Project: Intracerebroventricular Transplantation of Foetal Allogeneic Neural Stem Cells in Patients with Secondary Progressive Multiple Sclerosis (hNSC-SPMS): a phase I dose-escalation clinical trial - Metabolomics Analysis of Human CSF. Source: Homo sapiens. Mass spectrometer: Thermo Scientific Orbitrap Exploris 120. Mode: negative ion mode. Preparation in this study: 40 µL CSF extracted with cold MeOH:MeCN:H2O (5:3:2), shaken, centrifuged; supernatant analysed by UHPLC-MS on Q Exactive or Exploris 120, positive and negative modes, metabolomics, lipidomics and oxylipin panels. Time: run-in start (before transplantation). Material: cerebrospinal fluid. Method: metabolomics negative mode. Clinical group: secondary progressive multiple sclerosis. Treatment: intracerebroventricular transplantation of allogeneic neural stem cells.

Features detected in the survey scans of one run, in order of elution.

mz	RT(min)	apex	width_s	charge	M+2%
103.9567	1.97	1.9e5	11	-	-
329.2334	1.97	1.7e5	2	-	-
212.1292	1.97	1.0e5	1	-	-
114.9363	1.97	9.5e4	6	-	-
297.2071	1.97	8.6e4	1	-	-
298.1188	1.97	6.3e4	4	-	-
312.7312	1.98	3.1e5	6	-	-
214.8329	1.98	3.1e5	7	-	-
314.7290	1.98	2.2e5	6	-	-
127.8973	1.98	1.3e5	8	-	-
593.1223	1.98	1.2e5	11	-	-
335.0212	1.98	1.2e5	6	-	-
313.0420	1.98	9.9e4	2	-	-
273.0751	1.98	9.9e4	7	-	-
403.3064	1.98	7.0e4	3	-	-
305.2156	1.98	8.7e5	1	1	-
223.1183	1.98	4.7e5	11	1	9
337.1845	1.98	1.3e5	2	-	-
445.2961	1.98	1.1e5	1	-	-
136.8619	1.98	1.0e5	5	-	-
161.1004	1.99	9.8e5	9	-	-
149.9447	1.99	2.5e5	10	-	-
253.0753	1.99	1.6e5	2	-	-
307.1550	1.99	9.3e4	1	-	-
277.1805	1.99	8.8e4	1	-	-
179.0564	1.99	2.1e5	2	-	-
129.0921	1.99	1.9e5	3	-	-
190.0510	1.99	1.2e5	2	-	-
316.7266	1.99	9.8e4	5	-	-
255.1602	1.99	6.4e4	6	-	-
257.1759	2.00	4.5e5	2	1	-
407.1873	2.00	4.3e5	1	1	-
150.0019	2.00	4.2e5	2	-	-
227.7936	2.00	2.8e5	10	-	-
383.1429	2.00	2.6e5	1	-	-
125.8991	2.00	2.0e5	7	-	-
332.1740	2.00	1.6e5	2	-	-
216.8304	2.00	1.3e5	6	-	-
156.0667	2.00	1.2e5	2	-	-
239.0233	2.00	1.1e5	1	-	-
409.1667	2.00	1.1e5	1	-	-
223.0203	2.00	8.8e4	4	-	-
385.1399	2.00	8.2e4	1	-	-
149.0608	2.00	1.3e6	2	1	-
397.2266	2.00	1.1e6	1	-	-
421.2266	2.00	9.9e5	1	-	-
199.1340	2.00	5.9e5	2	-	-
323.1899	2.00	5.5e5	2	-	-
212.8347	2.00	3.5e5	6	-	-
171.8317	2.00	9.7e4	2	-	-
271.1915	2.00	6.7e4	3	-	-
655.1592	2.00	6.5e4	11	-	-
361.1653	2.00	6.4e4	3	-	-
123.9021	2.01	7.1e5	8	-	-
147.9465	2.01	5.9e5	10	-	-
136.8632	2.01	4.2e5	7	-	-
236.8792	2.01	1.2e5	6	-	-
66.0098	2.01	9.6e4	10	-	-
251.1140	2.01	7.1e4	4	-	-
318.0361	2.01	9.0e5	1	-	-
355.0106	2.01	7.6e5	1	-	-
161.0458	2.01	6.8e5	1	-	-
178.0769	2.01	5.8e5	1	-	-
319.0339	2.01	5.7e5	1	-	-
275.1141	2.01	5.6e5	2	1	-
261.0984	2.01	5.2e5	1	1	-
329.2883	2.01	3.3e5	6	-	-
354.0126	2.01	3.2e5	1	-	-
364.0414	2.01	2.8e5	1	-	-
321.1196	2.01	2.4e5	2	-	-
91.0220	2.01	2.4e5	3	-	-
415.2338	2.01	2.0e5	1	-	-
310.7333	2.01	1.9e5	6	-	-
238.8774	2.01	1.2e5	5	-	-
269.1759	2.01	9.9e4	5	-	-
708.3487	2.01	5.0e5	1	3	-
403.1970	2.01	3.2e5	2	-	-
409.2362	2.01	3.1e5	1	-	-
380.0326	2.01	2.8e5	1	-	-
302.0049	2.01	2.7e5	1	-	-
226.9869	2.01	1.9e5	1	-	-
431.0319	2.01	1.1e5	2	-	-
573.3301	2.01	6.9e4	2	-	-
367.2153	2.02	5.0e5	6	1	-
313.0421	2.02	1.9e5	2	-	-
303.0026	2.02	1.5e5	1	-	-
281.2486	2.02	1.2e5	8	-	-
358.9933	2.02	1.1e5	2	-	-
424.1776	2.02	1.1e5	1	-	-
389.1815	2.02	8.8e4	2	-	-
653.3015	2.02	6.9e4	1	-	-
583.3812	2.02	6.7e4	2	-	-
445.2960	2.02	3.9e5	1	-	-
179.9858	2.02	3.7e5	1	-	-
421.2030	2.02	2.5e5	1	-	-
397.1586	2.02	2.1e5	2	-	-
291.1601	2.02	1.1e5	1	-	-
211.1339	2.02	9.7e4	3	-	-
399.1554	2.02	7.8e4	1	-	-
104.9539	2.02	6.3e4	2	-	-
